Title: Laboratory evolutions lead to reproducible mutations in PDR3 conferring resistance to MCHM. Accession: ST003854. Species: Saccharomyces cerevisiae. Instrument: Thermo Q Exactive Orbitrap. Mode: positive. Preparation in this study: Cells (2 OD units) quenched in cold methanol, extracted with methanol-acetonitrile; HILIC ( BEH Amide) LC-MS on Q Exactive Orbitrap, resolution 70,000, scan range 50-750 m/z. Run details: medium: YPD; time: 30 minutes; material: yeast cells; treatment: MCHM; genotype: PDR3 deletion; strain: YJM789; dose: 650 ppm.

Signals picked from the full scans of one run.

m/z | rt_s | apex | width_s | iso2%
145.170 | 159 | 2.5e5 | 7 | -
207.111 | 159 | 2.1e5 | 6 | -
295.160 | 159 | 2.0e5 | 3 | -
135.048 | 159 | 1.5e5 | 6 | -
152.105 | 159 | 2.2e6 | 6 | -
292.625 | 159 | 1.5e6 | 3 | -
717.890 | 159 | 1.3e6 | 3 | -
303.203 | 159 | 1.1e6 | 6 | -
301.667 | 159 | 8.7e5 | 4 | -
337.198 | 159 | 6.2e5 | 3 | -
209.637 | 159 | 6.1e5 | 10 | -
223.634 | 159 | 5.4e5 | 10 | -
285.120 | 160 | 2.1e6 | 4 | -
188.116 | 160 | 1.8e6 | 10 | -
271.104 | 160 | 1.4e6 | 4 | -
160.084 | 160 | 1.0e6 | 7 | -
319.161 | 160 | 8.7e5 | 6 | -
438.738 | 160 | 8.3e5 | 3 | -
243.158 | 160 | 7.3e5 | 7 | -
337.172 | 160 | 6.8e5 | 4 | -
553.765 | 160 | 6.5e5 | 3 | -
361.701 | 160 | 5.2e5 | 3 | -
266.148 | 160 | 5.1e5 | 5 | -
202.119 | 160 | 4.9e5 | 19 | -
209.619 | 160 | 4.2e5 | 9 | -
278.676 | 160 | 4.2e5 | 2 | -
375.224 | 160 | 3.9e5 | 9 | -
364.652 | 160 | 3.2e5 | 3 | -
203.601 | 160 | 3.0e5 | 3 | -
235.142 | 160 | 3.0e5 | 4 | -
218.985 | 160 | 1.7e5 | 4 | -
418.266 | 160 | 1.6e5 | 6 | -
363.711 | 161 | 1.5e6 | 5 | -
146.081 | 161 | 1.2e6 | 14 | -
379.693 | 161 | 1.0e6 | 4 | -
347.229 | 161 | 9.8e5 | 7 | -
192.598 | 161 | 7.6e5 | 4 | -
414.235 | 161 | 6.6e5 | 4 | -
221.109 | 161 | 5.8e5 | 6 | -
655.378 | 161 | 5.7e5 | 4 | -
252.637 | 161 | 5.0e5 | 6 | -
177.102 | 161 | 3.4e5 | 3 | -
194.619 | 161 | 2.8e5 | 7 | -
246.616 | 161 | 2.5e5 | 3 | -
216.632 | 161 | 2.4e5 | 6 | -
129.074 | 161 | 2.0e5 | 10 | -
222.614 | 162 | 1.1e6 | 4 | -
324.172 | 162 | 1.0e6 | 3 | -
279.666 | 162 | 1.0e6 | 3 | -
237.619 | 162 | 7.6e5 | 4 | -
134.574 | 162 | 7.4e5 | 5 | -
644.337 | 162 | 7.2e5 | 2 | -
232.603 | 162 | 6.8e5 | 4 | -
114.563 | 162 | 6.3e5 | 4 | -
584.341 | 162 | 5.7e5 | 3 | -
198.088 | 162 | 5.7e5 | 4 | -
143.118 | 162 | 3.9e5 | 6 | -
238.148 | 162 | 3.7e5 | 9 | -
406.225 | 162 | 3.4e5 | 4 | -
444.220 | 162 | 3.4e5 | 3 | -
378.072 | 162 | 2.6e5 | 8 | -
313.649 | 162 | 2.1e5 | 4 | -
432.245 | 163 | 1.2e6 | 4 | -
308.669 | 163 | 9.7e5 | 3 | -
554.305 | 163 | 8.9e5 | 3 | -
602.290 | 163 | 8.2e5 | 3 | -
107.554 | 163 | 6.9e5 | 6 | -
194.632 | 163 | 6.7e5 | 7 | -
313.630 | 163 | 6.7e5 | 3 | -
238.640 | 163 | 6.4e5 | 7 | -
338.177 | 163 | 5.9e5 | 5 | -
625.342 | 163 | 5.3e5 | 2 | -
280.638 | 163 | 4.7e5 | 3 | -
284.548 | 163 | 4.3e5 | 12 | -
218.081 | 163 | 4.0e5 | 3 | -
185.614 | 163 | 3.4e5 | 3 | -
374.240 | 163 | 3.3e5 | 10 | -
195.111 | 163 | 3.1e5 | 8 | -
259.140 | 163 | 2.8e5 | 7 | -
259.645 | 163 | 2.6e5 | 5 | -
388.255 | 163 | 2.2e5 | 8 | -
234.947 | 163 | 1.9e5 | 10 | -
404.250 | 163 | 1.9e5 | 3 | -
471.293 | 163 | 1.6e5 | 9 | -
333.214 | 164 | 1.9e6 | 5 | -
324.154 | 164 | 1.2e6 | 4 | -
263.653 | 164 | 1.2e6 | 4 | -
597.336 | 164 | 1.1e6 | 3 | -
342.177 | 164 | 9.8e5 | 4 | -
350.685 | 164 | 6.8e5 | 4 | -
216.135 | 164 | 5.5e5 | 7 | -
223.142 | 164 | 5.1e5 | 5 | -
201.627 | 164 | 4.7e5 | 15 | -
245.648 | 164 | 3.5e5 | 6 | -
158.105 | 164 | 3.3e5 | 7 | -
334.180 | 164 | 2.8e5 | 6 | -
114.559 | 164 | 2.2e5 | 9 | -
173.111 | 164 | 1.5e5 | 3 | -
187.624 | 164 | 2.0e6 | 9 | -
151.097 | 164 | 1.9e6 | 6 | -
446.736 | 164 | 1.9e6 | 4 | -
400.231 | 164 | 1.2e6 | 5 | -
193.624 | 164 | 9.1e5 | 8 | -
322.181 | 164 | 8.5e5 | 2 | -
202.629 | 164 | 8.1e5 | 6 | -
245.563 | 164 | 6.9e5 | 11 | -
236.150 | 164 | 5.9e5 | 10 | -
181.108 | 164 | 5.9e5 | 8 | -
112.051 | 164 | 4.8e5 | 18 | -
196.095 | 164 | 4.8e5 | 3 | -
220.113 | 164 | 4.7e5 | 3 | -
198.106 | 164 | 4.0e5 | 6 | -
690.345 | 164 | 3.5e5 | 3 | -
259.153 | 164 | 3.0e5 | 14 | -
224.642 | 164 | 2.4e5 | 5 | -
145.577 | 165 | 2.3e6 | 4 | -
472.228 | 165 | 2.2e6 | 4 | -
290.146 | 165 | 1.8e6 | 9 | -
128.068 | 165 | 1.3e6 | 3 | -
129.066 | 165 | 1.2e6 | 4 | -
308.177 | 165 | 1.1e6 | 3 | -
123.582 | 165 | 1.0e6 | 5 | -
193.611 | 165 | 9.7e5 | 4 | -
288.653 | 165 | 7.0e5 | 4 | -
229.130 | 165 | 6.8e5 | 4 | -
257.143 | 165 | 6.0e5 | 6 | -
214.096 | 165 | 5.3e5 | 5 | -
235.080 | 165 | 4.5e5 | 4 | -
440.238 | 165 | 3.8e5 | 4 | -
231.140 | 165 | 3.2e5 | 9 | -
431.215 | 165 | 3.0e5 | 5 | -
202.624 | 165 | 2.7e5 | 4 | -
321.185 | 166 | 2.4e6 | 2 | -
195.621 | 166 | 1.8e6 | 3 | -
270.120 | 166 | 1.6e6 | 4 | -
301.187 | 166 | 1.3e6 | 6 | -
221.625 | 166 | 1.1e6 | 4 | -
139.098 | 166 | 9.6e5 | 4 | -
414.222 | 166 | 9.4e5 | 3 | -
400.219 | 166 | 8.4e5 | 3 | -
252.145 | 166 | 7.0e5 | 8 | -
272.658 | 166 | 5.9e5 | 3 | -
634.320 | 166 | 5.1e5 | 3 | -
229.143 | 166 | 4.7e5 | 8 | -
267.150 | 166 | 4.2e5 | 6 | -
260.142 | 166 | 3.3e5 | 6 | -
273.648 | 166 | 3.1e5 | 7 | -
456.233 | 167 | 1.9e6 | 3 | -
130.092 | 167 | 1.2e6 | 5 | -
231.632 | 167 | 1.1e6 | 6 | -
414.235 | 167 | 7.0e5 | 3 | -
215.127 | 167 | 6.3e5 | 6 | -
682.365 | 167 | 5.1e5 | 3 | -
287.664 | 167 | 4.9e5 | 5 | -
110.081 | 167 | 4.5e5 | 2 | -
157.577 | 167 | 2.4e5 | 3 | -
303.178 | 168 | 2.3e6 | 5 | -
532.778 | 168 | 2.3e6 | 4 | -
432.221 | 168 | 1.9e6 | 3 | -
332.562 | 168 | 1.9e6 | 12 | -
102.056 | 168 | 1.4e6 | 6 | -
122.058 | 168 | 1.2e6 | 3 | -
570.300 | 168 | 8.9e5 | 4 | -
173.608 | 168 | 8.2e5 | 4 | -
180.616 | 168 | 7.3e5 | 9 | -
306.167 | 168 | 7.2e5 | 5 | -
437.207 | 168 | 6.7e5 | 4 | -
136.062 | 168 | 5.9e5 | 7 | -
164.093 | 168 | 4.9e5 | 4 | -
228.596 | 168 | 4.6e5 | 7 | -
224.624 | 168 | 3.3e5 | 4 | -
179.608 | 168 | 3.1e5 | 6 | -
360.224 | 168 | 2.8e5 | 5 | -
113.518 | 168 | 2.5e5 | 24 | -
171.077 | 168 | 2.4e5 | 27 | -
131.054 | 168 | 2.0e5 | 7 | -
275.172 | 168 | 1.7e6 | 4 | -
262.140 | 168 | 1.6e6 | 6 | -
129.576 | 168 | 1.5e6 | 4 | -
117.076 | 168 | 1.4e6 | 5 | -
159.095 | 168 | 1.3e6 | 7 | -
528.770 | 168 | 1.2e6 | 3 | -
309.166 | 168 | 1.1e6 | 6 | -
146.081 | 168 | 9.9e5 | 8 | -
129.582 | 168 | 9.7e5 | 4 | -
131.574 | 168 | 8.5e5 | 6 | -
150.090 | 168 | 8.3e5 | 3 | -
544.273 | 168 | 6.8e5 | 5 | -
157.109 | 168 | 6.3e5 | 4 | -
428.200 | 168 | 6.2e5 | 3 | -
237.632 | 168 | 6.1e5 | 4 | -
564.283 | 168 | 5.9e5 | 3 | -
664.117 | 168 | 5.6e5 | 11 | -
403.698 | 168 | 5.5e5 | 4 | -
407.209 | 168 | 4.9e5 | 3 | -
174.100 | 168 | 4.7e5 | 4 | -
358.683 | 168 | 4.5e5 | 3 | -
244.130 | 168 | 4.3e5 | 10 | -
178.071 | 168 | 3.0e5 | 30 | -
135.564 | 168 | 2.9e5 | 5 | -
